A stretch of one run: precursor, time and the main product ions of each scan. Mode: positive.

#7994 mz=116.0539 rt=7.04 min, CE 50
Large (> 40 %): 70.0650

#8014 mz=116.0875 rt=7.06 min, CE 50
Large (> 40 %): 70.0650

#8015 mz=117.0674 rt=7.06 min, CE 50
Large (> 40 %): 71.0683 | Medium (10–40 %): 70.0650

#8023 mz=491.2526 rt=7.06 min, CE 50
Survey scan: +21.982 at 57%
Large (> 40 %): 66.9134; 70.0651; 161.8194; 185.0064; 420.1452; 434.1588

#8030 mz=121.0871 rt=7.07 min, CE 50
Large (> 40 %): 74.0784 | Medium (10–40 %): 104.0575; 121.0853

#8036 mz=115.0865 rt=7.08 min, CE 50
Large (> 40 %): 70.0650

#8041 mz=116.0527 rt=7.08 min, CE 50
Large (> 40 %): 70.0650

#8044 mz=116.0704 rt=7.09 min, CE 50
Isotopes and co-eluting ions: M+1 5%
Large (> 40 %): 70.0650 | Medium (10–40 %): 116.0705

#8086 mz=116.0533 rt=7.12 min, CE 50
Large (> 40 %): 70.0650

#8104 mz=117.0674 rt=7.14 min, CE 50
Large (> 40 %): 71.0683 | Medium (10–40 %): 70.0650

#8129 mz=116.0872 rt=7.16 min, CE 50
Large (> 40 %): 70.0650

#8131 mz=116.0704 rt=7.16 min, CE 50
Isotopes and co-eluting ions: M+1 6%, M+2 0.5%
Large (> 40 %): 70.0650 | Medium (10–40 %): 116.0705

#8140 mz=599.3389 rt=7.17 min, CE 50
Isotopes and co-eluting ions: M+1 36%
Large (> 40 %): 70.0648 | Medium (10–40 %): 86.0598; 107.0177; 213.1239

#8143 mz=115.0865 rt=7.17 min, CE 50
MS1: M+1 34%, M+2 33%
Large (> 40 %): 70.0650 | Small (≤ 10 %): 115.0865

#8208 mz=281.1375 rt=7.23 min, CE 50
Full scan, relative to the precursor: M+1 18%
Large (> 40 %): 70.0650 | Medium (10–40 %): 71.0683 | Small (≤ 10 %): 72.0717; 95.0602

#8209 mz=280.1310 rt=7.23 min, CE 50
Large (> 40 %): 70.0650 | Medium (10–40 %): 71.0683

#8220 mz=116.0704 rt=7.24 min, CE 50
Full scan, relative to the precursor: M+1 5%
Large (> 40 %): 70.0650 | Medium (10–40 %): 116.0705

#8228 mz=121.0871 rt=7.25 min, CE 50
Large (> 40 %): 74.0784; 121.0844 | Medium (10–40 %): 104.0571 | Small (≤ 10 %): 92.0577; 103.0541

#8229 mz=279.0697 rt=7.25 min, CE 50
Large (> 40 %): 70.0650

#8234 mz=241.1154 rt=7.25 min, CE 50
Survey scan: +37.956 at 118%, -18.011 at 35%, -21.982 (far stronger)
Large (> 40 %): 70.0650; 72.0806; 82.0651; 128.0321; 241.1185 | Medium (10–40 %): 86.0966; 136.1106

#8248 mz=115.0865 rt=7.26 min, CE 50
Large (> 40 %): 70.0650 | Small (≤ 10 %): 115.0864

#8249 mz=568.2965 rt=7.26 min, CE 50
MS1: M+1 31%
Large (> 40 %): 70.0650; 228.4172 | Small (≤ 10 %): 72.5123; 127.1948; 245.6697; 246.4720; 272.9297

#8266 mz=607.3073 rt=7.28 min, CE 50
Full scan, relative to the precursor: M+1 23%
Large (> 40 %): 70.0652; 155.0823 | Medium (10–40 %): 92.0219; 127.0863

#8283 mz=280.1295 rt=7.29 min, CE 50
Large (> 40 %): 70.0650 | Medium (10–40 %): 71.0683

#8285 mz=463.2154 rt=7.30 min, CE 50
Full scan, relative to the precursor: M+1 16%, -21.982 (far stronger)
Large (> 40 %): 70.0651; 463.2125 | Medium (10–40 %): 237.1210; 334.1746

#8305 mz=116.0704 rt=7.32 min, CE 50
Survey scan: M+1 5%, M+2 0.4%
Large (> 40 %): 70.0650 | Medium (10–40 %): 116.0705

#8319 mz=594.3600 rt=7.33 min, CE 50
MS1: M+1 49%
Large (> 40 %): 70.0651; 110.0716; 127.0871 | Medium (10–40 %): 138.9976

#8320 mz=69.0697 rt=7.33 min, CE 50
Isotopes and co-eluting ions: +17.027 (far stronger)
Large (> 40 %): 41.0385 | Medium (10–40 %): 69.0698

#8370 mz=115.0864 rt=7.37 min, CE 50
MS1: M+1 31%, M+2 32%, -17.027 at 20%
Large (> 40 %): 70.0650 | Small (≤ 10 %): 115.0860

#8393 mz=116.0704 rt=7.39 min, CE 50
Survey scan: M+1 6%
Large (> 40 %): 70.0650 | Medium (10–40 %): 116.0705

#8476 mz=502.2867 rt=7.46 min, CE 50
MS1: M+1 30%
Large (> 40 %): 56.9320; 70.0651; 95.0686; 152.0969; 414.3428

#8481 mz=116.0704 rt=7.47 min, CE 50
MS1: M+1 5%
Large (> 40 %): 70.0650 | Medium (10–40 %): 116.0705

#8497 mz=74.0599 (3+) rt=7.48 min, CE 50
Large (> 40 %): 56.0494; 74.0600 | Medium (10–40 %): 57.0334

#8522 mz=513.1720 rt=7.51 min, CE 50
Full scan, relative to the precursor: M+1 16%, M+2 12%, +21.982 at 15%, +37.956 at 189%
Large (> 40 %): 136.8768; 295.0462; 297.9609 | Medium (10–40 %): 238.8409

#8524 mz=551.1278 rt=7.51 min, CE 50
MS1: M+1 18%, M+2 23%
Large (> 40 %): 295.0455 | Small (≤ 10 %): 193.9979; 251.0201

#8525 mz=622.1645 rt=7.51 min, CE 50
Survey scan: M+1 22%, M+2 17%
Large (> 40 %): 366.0829 | Medium (10–40 %): 295.0464; 322.0569 | Small (≤ 10 %): 265.0352; 366.1411

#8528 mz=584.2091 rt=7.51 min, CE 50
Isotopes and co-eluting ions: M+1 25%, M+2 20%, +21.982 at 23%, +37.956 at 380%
Large (> 40 %): 228.4141 | Medium (10–40 %): 70.0652; 80.8830; 113.7329; 463.8035

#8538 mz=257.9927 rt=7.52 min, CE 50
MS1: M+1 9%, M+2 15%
Large (> 40 %): 70.0651; 71.0685; 228.4048; 228.4360 | Medium (10–40 %): 52.3477; 56.7543; 257.9941

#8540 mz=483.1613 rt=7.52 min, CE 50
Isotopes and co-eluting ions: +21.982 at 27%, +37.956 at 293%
Large (> 40 %): 228.4011; 228.4333 | Medium (10–40 %): 56.3116; 94.7936; 104.1422; 110.0713

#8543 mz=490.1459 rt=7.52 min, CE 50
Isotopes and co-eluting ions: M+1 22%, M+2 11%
Large (> 40 %): 490.1454 | Medium (10–40 %): 263.0190 | Small (≤ 10 %): 70.0651; 105.0775; 128.8888; 216.0312

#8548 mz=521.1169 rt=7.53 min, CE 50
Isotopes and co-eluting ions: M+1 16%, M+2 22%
Large (> 40 %): 265.0359; 295.0466 | Medium (10–40 %): 98.8621; 130.0106; 255.2644; 265.0026; 274.8029; 346.1517

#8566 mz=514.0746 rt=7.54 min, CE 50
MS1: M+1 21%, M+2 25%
Large (> 40 %): 228.4168; 295.0472 | Medium (10–40 %): 55.2599; 55.3403; 65.6824; 72.6075; 98.2634; 98.6090; 99.7446; 129.7410; 149.8208

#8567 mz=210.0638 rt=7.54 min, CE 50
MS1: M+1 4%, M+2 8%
Large (> 40 %): 47.7039; 51.9447; 53.5672; 67.1985; 67.2396; 67.8239; 77.0212; 164.6141; 198.5355

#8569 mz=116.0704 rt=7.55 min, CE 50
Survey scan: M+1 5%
Large (> 40 %): 70.0650 | Medium (10–40 %): 116.0705

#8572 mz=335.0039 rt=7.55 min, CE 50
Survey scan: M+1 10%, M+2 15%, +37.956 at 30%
Large (> 40 %): 228.4007; 228.4332 | Medium (10–40 %): 60.0915; 69.3276; 73.2065; 205.9618; 206.6986

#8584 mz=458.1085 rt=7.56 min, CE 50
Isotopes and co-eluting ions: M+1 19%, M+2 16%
Large (> 40 %): 70.0652; 243.9184; 414.0838; 458.1112 | Medium (10–40 %): 66.0918; 86.0595; 97.0389; 115.9480

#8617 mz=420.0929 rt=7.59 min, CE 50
Large (> 40 %): 228.3997; 228.4317 | Medium (10–40 %): 56.7685; 59.4079; 64.5392; 66.3966; 68.7946; 94.9961; 175.1759; 420.0927

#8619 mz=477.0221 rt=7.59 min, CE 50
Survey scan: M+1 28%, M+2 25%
Large (> 40 %): 228.4172; 257.9922 | Medium (10–40 %): 67.0172; 90.0172; 94.7389; 137.4431; 272.4497

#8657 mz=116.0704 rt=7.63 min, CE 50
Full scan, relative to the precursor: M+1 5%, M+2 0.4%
Large (> 40 %): 70.0650 | Medium (10–40 %): 116.0704

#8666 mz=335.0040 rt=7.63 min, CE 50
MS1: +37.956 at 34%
Large (> 40 %): 228.4003; 228.4304 | Medium (10–40 %): 56.5396; 61.8713; 68.5932; 101.3560; 105.2137; 121.7767; 137.7207; 192.5671

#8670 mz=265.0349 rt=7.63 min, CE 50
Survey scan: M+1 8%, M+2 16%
Large (> 40 %): 72.0806; 120.0805; 228.4170 | Small (≤ 10 %): 61.7598; 72.3664; 93.7014; 95.1833; 106.0288; 154.7774

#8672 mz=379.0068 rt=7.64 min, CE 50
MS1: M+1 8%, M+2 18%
Large (> 40 %): 70.0066; 95.8638; 167.0664; 221.1624; 261.2354; 295.0455

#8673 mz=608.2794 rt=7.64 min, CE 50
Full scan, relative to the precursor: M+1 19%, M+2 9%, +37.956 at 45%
Large (> 40 %): 69.0208; 184.8003; 383.2495; 608.2838

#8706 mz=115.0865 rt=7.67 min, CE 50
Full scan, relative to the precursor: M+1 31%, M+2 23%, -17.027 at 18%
Large (> 40 %): 70.0650 | Small (≤ 10 %): 115.0867

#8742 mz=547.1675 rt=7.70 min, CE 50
Large (> 40 %): 228.4241 | Medium (10–40 %): 61.7174; 102.6590; 118.2360; 189.5837; 201.8964; 228.3773; 233.0549; 522.2227

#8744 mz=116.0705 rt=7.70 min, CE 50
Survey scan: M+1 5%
Large (> 40 %): 70.0650 | Medium (10–40 %): 116.0705

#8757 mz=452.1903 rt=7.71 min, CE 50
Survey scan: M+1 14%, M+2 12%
Large (> 40 %): 70.0651; 326.3576; 428.1284; 452.1937

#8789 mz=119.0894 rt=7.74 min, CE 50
Large (> 40 %): 73.0840; 91.0541 | Medium (10–40 %): 56.0577; 72.0808

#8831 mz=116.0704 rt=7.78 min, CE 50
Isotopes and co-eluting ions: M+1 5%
Large (> 40 %): 70.0650 | Medium (10–40 %): 116.0705

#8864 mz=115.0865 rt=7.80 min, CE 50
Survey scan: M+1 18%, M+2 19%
Large (> 40 %): 70.0650 | Small (≤ 10 %): 115.0867

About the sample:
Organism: Escherichia coli
MS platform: Thermo Orbitrap Exploris 240
Sample: strain: clinical isolate; material: culture supernatant; time: 2 h; treatment: untreated growth control; sample source: E coli bacteria medium supernatant; timepoint: 2h
Project: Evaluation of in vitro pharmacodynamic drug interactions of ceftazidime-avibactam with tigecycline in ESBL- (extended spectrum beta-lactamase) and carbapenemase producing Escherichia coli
